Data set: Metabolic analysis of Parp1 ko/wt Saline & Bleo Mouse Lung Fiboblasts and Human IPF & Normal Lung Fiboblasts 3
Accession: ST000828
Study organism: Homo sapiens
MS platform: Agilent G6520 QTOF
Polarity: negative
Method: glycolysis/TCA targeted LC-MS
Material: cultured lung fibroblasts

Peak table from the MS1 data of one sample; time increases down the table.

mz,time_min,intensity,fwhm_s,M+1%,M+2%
154.944,5.60,1.2e3,28,-,-
150.045,5.60,1.1e3,12,-,-
309.168,5.60,8.8e2,13,-,-
180.059,5.60,7.3e2,5,-,-
304.232,5.60,6.9e2,18,-,-
254.223,5.60,5.7e2,14,-,-
130.992,5.60,5.5e2,50,-,-
244.136,5.61,1.2e3,15,-,-
449.327,5.61,6.9e2,15,-,-
149.047,5.63,8.9e2,7,-,-
309.173,5.63,8.3e2,32,-,-
183.005,5.63,6.7e2,12,-,-
223.021,5.65,9.0e2,6,-,-
198.072,5.65,7.8e2,7,-,-
572.479,5.65,7.8e2,120,-,-
482.289,5.65,7.4e2,31,-,-
242.176,5.65,5.5e2,7,-,-
208.071,5.66,1.3e3,64,-,-
134.894,5.66,1.3e3,204,-,-
335.228,5.66,6.7e2,12,-,-
262.062,5.68,8.7e2,16,-,-
299.002,5.68,6.1e2,8,-,-
794.548,5.70,6.9e2,68,-,-
248.044,5.71,6.9e2,11,-,-
244.139,5.73,1.0e3,11,-,-
311.170,5.73,7.6e2,8,-,-
218.033,5.73,7.3e2,5,-,-
750.541,5.73,5.7e2,72,-,-
341.014,5.73,5.5e2,7,-,-
149.045,5.75,1.0e3,9,-,-
329.148,5.75,8.1e2,17,-,-
176.983,5.76,6.6e2,7,-,-
225.077,5.76,5.9e2,8,-,-
352.854,5.76,5.8e2,22,-,-
142.021,5.76,5.5e2,13,-,-
344.135,5.78,1.3e3,33,-,-
249.974,5.78,6.6e2,36,-,-
242.215,5.78,5.7e2,18,-,-
298.999,5.80,9.0e2,15,-,-
715.974,5.80,7.1e2,21,-,-
